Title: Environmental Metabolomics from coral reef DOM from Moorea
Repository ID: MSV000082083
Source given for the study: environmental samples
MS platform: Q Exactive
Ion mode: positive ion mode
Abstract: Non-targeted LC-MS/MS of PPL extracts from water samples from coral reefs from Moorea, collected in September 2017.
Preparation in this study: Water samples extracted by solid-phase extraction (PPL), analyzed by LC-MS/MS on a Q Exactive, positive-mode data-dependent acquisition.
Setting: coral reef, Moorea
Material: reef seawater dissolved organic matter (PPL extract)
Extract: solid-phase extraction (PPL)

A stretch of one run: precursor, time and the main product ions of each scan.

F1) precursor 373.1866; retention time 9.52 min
83.0495;18  95.0858;6  101.0600;25  111.0444;74  123.0808;4
129.0549;33  147.0657;9  169.0866;17  187.0970;100  227.1279;11
245.1378;4

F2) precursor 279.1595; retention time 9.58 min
115.0392;11  191.0708;5  191.1071;8  219.1387;5  247.1334;100
279.1575;11

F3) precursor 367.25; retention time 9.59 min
81.0702;10  85.0650;6  93.0703;9  95.0492;6  95.0858;10
97.0651;7  105.0699;8  107.0858;12  109.1013;8  119.0858;12
121.1014;10  123.0805;5  129.0547;6  131.0860;8  133.1011;9
135.0805;7  145.1012;7  147.1170;7  149.0963;7  157.1016;5
159.1174;6  161.0601;5  161.0964;7  161.1331;8  171.1171;5
173.1331;7  175.1487;7  187.1485;7  217.1228;10  239.1440;7
243.1390;6  257.1537;7  257.2266;11  317.1758;7  335.1855;8
367.2463;100

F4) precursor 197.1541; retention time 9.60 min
79.0546;1  81.0702;5  83.0495;3  83.0859;4  85.0286;1
91.0543;1  93.0700;1  95.0493;1  95.0858;12  97.1015;4
99.0442;1  99.0807;1  105.0701;1  107.0857;1  109.0651;4
109.1015;5  113.0599;1  119.0860;1  123.0807;15  123.1171;1
126.0677;2  127.0756;10  133.1016;1  135.1173;1  137.0604;2
137.0964;2  137.1327;1  141.0914;5  151.1486;5  165.0702;1
169.1013;1  179.0264;2  179.1070;2  179.1429;1  197.1541;100

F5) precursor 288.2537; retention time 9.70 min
88.0759;52  106.0865;100  227.2012;22

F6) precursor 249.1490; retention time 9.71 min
83.0131;6  93.0701;4  105.0701;6  107.0856;4  119.0858;11
121.1014;5  131.0858;4  133.1015;14  143.0857;5  145.1015;4
147.0809;6  147.1172;5  156.0938;5  157.1015;4  161.0966;8
161.1329;39  171.1172;10  175.0757;4  175.1122;8  188.0837;4
189.0915;11  189.1279;27  191.1071;4  199.1121;4  202.0993;9
207.1385;86  217.1230;12  221.1541;7  231.1392;4  249.1490;100

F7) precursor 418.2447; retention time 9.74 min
83.0495;4  101.0600;10  111.0443;26  129.0549;18  147.0656;6
183.1022;7  201.1126;63  255.1595;6  273.1699;7  401.2182;100

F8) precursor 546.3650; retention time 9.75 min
83.0858;7  87.0443;5  89.0599;5  117.0549;100  121.0650;13
125.1328;5  133.0650;4  147.0808;6  161.0814;10  161.0965;5
165.0914;10  209.1177;4  289.2165;6

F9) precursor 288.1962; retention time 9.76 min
106.0654;9  125.0963;33  146.0967;27  162.1281;20  164.1074;8
172.1123;11  200.1437;100  218.1545;54  232.1701;19  288.1976;20

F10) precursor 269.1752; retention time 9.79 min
95.0858;6  107.0858;4  109.1015;20  125.0964;5  135.0807;12
137.0965;10  139.0757;13  149.1329;15  151.1486;13  167.1435;10
175.1487;4  191.1436;7  193.1592;9  195.1385;100  237.1490;5
269.1750;13

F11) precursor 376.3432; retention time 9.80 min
75.0444;1  85.1014;1  88.0759;3  89.0599;1  102.0915;14
116.1072;1  132.1021;1  134.1178;10  146.1178;1  318.3003;1
332.3158;1  376.3430;100

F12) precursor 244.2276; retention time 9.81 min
81.0703;11  83.0859;9  85.1015;21  95.0857;32  97.1013;6
109.1015;23  123.1170;5  183.1747;14  226.2173;29  227.2012;100
244.2276;83

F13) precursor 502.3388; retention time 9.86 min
83.0858;7  87.0443;5  89.0600;7  93.0702;4  97.0650;5
117.0549;100  121.0651;21  121.1014;4  133.0650;6  133.0863;5
139.1120;14  143.1434;5  147.0809;9  161.0814;8  161.0966;4
165.0914;11  171.1383;14  175.1120;4  209.1175;7  289.2163;7
315.1800;4

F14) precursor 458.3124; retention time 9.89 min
83.0859;7  87.0444;8  89.0599;4  97.0649;4  97.1014;5
111.1171;6  117.0549;100  121.0651;16  121.1014;4  133.0652;5
139.1121;15  143.1434;5  147.0807;6  165.0914;14  171.1384;21
271.1544;9  289.2164;6  299.1490;12

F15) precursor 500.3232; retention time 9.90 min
81.0702;9  117.0549;38  121.0651;7  123.1171;100  141.1277;34
500.3245;5

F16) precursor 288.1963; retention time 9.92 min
106.0865;5  122.0603;4  125.0964;8  143.0707;5  149.1330;4
167.1435;100  185.1541;9  200.1437;10  214.1595;5  242.1909;30
260.2013;24

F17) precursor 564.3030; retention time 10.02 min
111.0444;28  115.0757;7  129.0550;5  143.0707;11  169.0864;6
201.1126;100  387.2025;22

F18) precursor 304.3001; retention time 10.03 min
91.0544;43  212.2378;25  304.3000;100

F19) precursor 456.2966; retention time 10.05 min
81.0702;7  117.0549;48  120.1023;7  121.0650;7  123.1171;33
141.1277;100  175.1124;8  177.1276;5  203.1068;7  207.0654;4
221.1175;8  299.1493;5  421.2598;12

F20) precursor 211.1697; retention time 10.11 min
79.0545;7  81.0702;44  83.0859;25  85.0651;15  85.1015;13
93.0701;5  95.0492;10  95.0858;74  97.1015;19  99.0440;5
99.0806;6  105.0700;5  107.0855;5  109.0652;38  109.1015;66
111.1167;6  113.0600;9  119.0858;7  123.0807;37  123.1170;35
125.0598;5  127.0757;72  133.1009;5  135.1168;6  137.0966;16
137.1326;7  141.0912;18  151.0753;6  151.1121;6  151.1483;5
155.1070;7  165.1643;34  169.1010;8  175.1482;5  193.1591;5
211.1694;100

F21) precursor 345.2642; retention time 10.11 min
81.0703;60  93.0702;60  95.0858;73  105.0703;45  107.0858;67
109.0652;35  109.1017;65  111.0808;30  113.0961;41  119.0859;61
121.1016;68  125.0965;41  131.0861;41  133.1014;55  135.0806;38
139.1122;33  143.0858;33  145.1018;44  147.1172;36  149.0970;45
157.1021;46  159.1172;54  163.1122;30  171.1175;35  173.0971;42
173.1332;48  175.1122;30  183.1179;40  185.1316;38  200.0812;100
267.1752;47  277.2160;37  285.1836;46  313.1432;30  313.1801;68
327.1965;47

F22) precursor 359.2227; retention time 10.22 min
81.0702;54  91.0544;40  93.0702;34  95.0857;47  105.0702;100
107.0858;38  109.1015;70  119.0858;53  121.1015;29  131.0859;40
133.1015;51  135.1171;17  143.0858;33  145.1016;78  147.1172;24
149.0966;21  155.0860;16  157.1016;38  159.1174;23  169.1015;19
171.1172;34  177.0916;40  185.1328;20  187.0755;20  189.0911;16
191.1070;25  197.1328;36  199.1485;24  201.0914;24  219.1381;16
225.1280;25  231.1385;31  243.1385;94  257.1541;42  299.2009;86
359.2216;44

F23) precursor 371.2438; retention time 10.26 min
83.0495;10  95.0859;4  109.1016;10  111.0444;28  127.1121;23
129.0550;9  169.0865;15  185.1542;100  227.1282;5

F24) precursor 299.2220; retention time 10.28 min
83.0494;14  95.0857;4  101.0599;46  111.0443;85  129.0548;58
147.0654;27  169.0863;18  187.0968;19  299.2220;100

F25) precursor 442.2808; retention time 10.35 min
81.0701;5  93.0700;4  97.0650;30  97.1013;19  111.1170;25
115.0756;4  117.0548;59  121.0650;5  121.1013;18  133.0650;4
139.1119;91  149.0963;7  171.1382;100  177.0913;6  255.1230;20
335.1856;5  393.2279;31  442.2798;4

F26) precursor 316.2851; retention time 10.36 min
88.0760;49  106.0866;100  255.2324;22

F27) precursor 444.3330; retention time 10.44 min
81.0702;6  87.0444;5  89.0600;59  91.0545;4  93.0702;12
95.0857;6  105.0703;5  107.0856;6  109.1014;6  117.0549;14
119.0858;7  121.0651;57  121.1015;5  133.0863;49  133.1009;9
135.0808;4  135.1172;5  145.1017;4  147.0808;12  149.0969;5
151.1123;6  159.1179;4  163.1122;4  165.0915;45  177.1127;8
199.0735;7  209.1176;20  227.1267;6  233.1907;15  277.2162;18
299.1625;7  315.1809;100  412.3578;6  427.3063;24

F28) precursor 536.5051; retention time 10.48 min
81.0702;4  93.0701;4  94.0654;13  184.0738;5  250.2533;6
262.2535;100  280.2639;14  518.4946;6

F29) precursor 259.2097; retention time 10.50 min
77.0060;11  81.0703;4  83.0859;11  85.1016;5  87.0266;3
91.0215;4  95.0857;3  97.1015;9  101.0423;2  101.0599;1
105.0372;3  109.1015;2  111.0443;2  111.1172;3  115.0580;2
119.0529;3  123.1169;1  125.1333;1  129.0551;2  133.0686;3
133.1014;1  143.0878;1  145.1017;1  147.0660;1  147.0841;2
157.1031;1  159.1173;1  161.0998;2  171.1185;1  175.1156;2
185.1332;1  189.1306;1  199.1488;1  203.1470;1  241.1595;2
259.2095;100

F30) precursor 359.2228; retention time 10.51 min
79.0546;19  81.0702;55  91.0545;46  93.0701;33  95.0858;46
105.0702;100  107.0858;33  109.1015;70  117.0701;15  119.0858;50
121.1014;26  131.0858;42  133.1014;45  135.0444;15  143.0859;33
145.1015;79  147.1172;22  149.0966;18  157.1016;45  159.1173;19
171.1171;25  173.0966;14  177.0914;41  185.1328;16  187.0757;20
191.1070;21  197.1329;36  199.1486;20  201.0915;21  211.1486;15
225.1282;22  231.1386;28  243.1384;78  257.1541;37  299.2009;69
359.2207;21

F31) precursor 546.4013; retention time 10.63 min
85.1015;18  87.0444;11  89.0600;100  93.0701;6  121.0651;46
133.0863;74  147.0808;12  149.0966;4  163.1122;5  165.0915;32
177.1127;20  209.1178;16  247.2062;28  291.2322;36  335.2588;8
403.2338;26  447.3483;4  529.3749;20

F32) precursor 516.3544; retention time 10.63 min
85.1015;15  87.0443;54  89.0600;18  93.0701;4  103.0392;100
121.0651;32  131.0706;39  133.0862;17  135.0807;24  147.0656;10
147.0808;7  149.0965;7  165.0915;26  175.0972;10  177.0914;5
179.1071;17  191.0917;4  209.1178;9  221.1179;12  235.1175;5
241.1440;28  247.2062;12  291.2322;18  309.1700;6  373.1867;22
447.3481;4

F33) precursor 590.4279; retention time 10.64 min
85.1014;22  87.0443;15  89.0599;100  93.0701;4  121.0650;30
131.0706;5  133.0862;71  147.0807;13  149.0965;6  165.0914;20
177.1127;19  209.1176;8  247.2061;30  291.2321;38  335.2585;6
447.2596;8  573.4010;11

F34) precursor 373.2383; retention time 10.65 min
81.0702;19  83.0493;15  83.0858;9  93.0699;17  95.0859;26
101.0600;23  105.0700;13  107.0859;17  109.1015;22  111.0444;46
119.0858;16  121.1014;14  129.0551;24  133.1015;14  145.1013;13
147.1171;10  155.0860;11  157.1017;12  159.1172;18  169.0890;13
169.1017;13  171.1173;10  173.0968;11  183.1176;14  187.0971;66
187.1124;10  195.1176;9  197.1328;24  225.1279;22  253.1960;28
274.1885;9  281.1901;42  313.2159;21  332.2115;13  341.2108;21
373.2362;100

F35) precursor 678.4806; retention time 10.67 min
85.1015;15  87.0444;19  89.0600;100  91.0544;4  121.0651;26
131.0706;8  133.0863;65  135.0807;11  147.0808;16  149.0966;15
163.1125;7  165.0915;11  177.1131;18  209.1177;5  247.2064;15
291.2324;32  335.2600;4  447.3473;5  661.4559;7

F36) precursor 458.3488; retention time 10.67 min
85.1015;33  87.0443;5  89.0600;92  93.0702;10  117.0549;6
121.0651;90  133.0863;69  147.0808;12  163.1122;4  165.0915;57
177.1130;11  209.1178;24  227.1284;6  247.2063;21  271.1543;5
291.2323;22  315.1809;100  441.3224;21  447.3484;5

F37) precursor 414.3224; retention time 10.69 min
85.1015;24  89.0600;53  93.0701;9  117.0549;4  121.0650;77
133.0862;27  147.0808;7  165.0915;50  177.1127;7  183.1021;5
209.1177;13  247.2061;6  271.1545;100  291.2321;6  397.2961;6

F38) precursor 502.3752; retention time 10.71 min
85.1015;23  87.0443;7  89.0600;100  93.0701;6  121.0651;61
133.0863;72  135.0806;7  147.0808;12  149.0965;11  163.1122;6
165.0915;42  177.1127;20  209.1178;16  247.2062;21  271.1545;5
291.2322;40  335.2584;5  359.2075;44  485.3484;25

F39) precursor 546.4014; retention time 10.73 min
85.1015;18  87.0444;10  89.0600;100  93.0702;6  121.0651;52
133.0863;73  135.0808;10  147.0808;15  149.0966;17  163.1122;6
165.0916;31  177.1128;20  209.1178;15  247.2063;16  291.2323;33
335.2590;7  403.2339;23  447.3487;4  529.3751;17

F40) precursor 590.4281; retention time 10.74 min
85.1016;15  87.0444;12  89.0600;100  91.0545;5  93.0703;6
107.0856;5  119.0496;5  119.0860;4  121.0651;46  131.0709;5
133.0863;70  135.0809;28  147.0809;16  149.0967;14  163.1121;11
165.0915;21  177.1128;18  191.1073;5  209.1175;10  247.2062;10
270.3166;8  291.2322;36  335.2589;6  447.2596;13  447.3474;5
573.4016;11
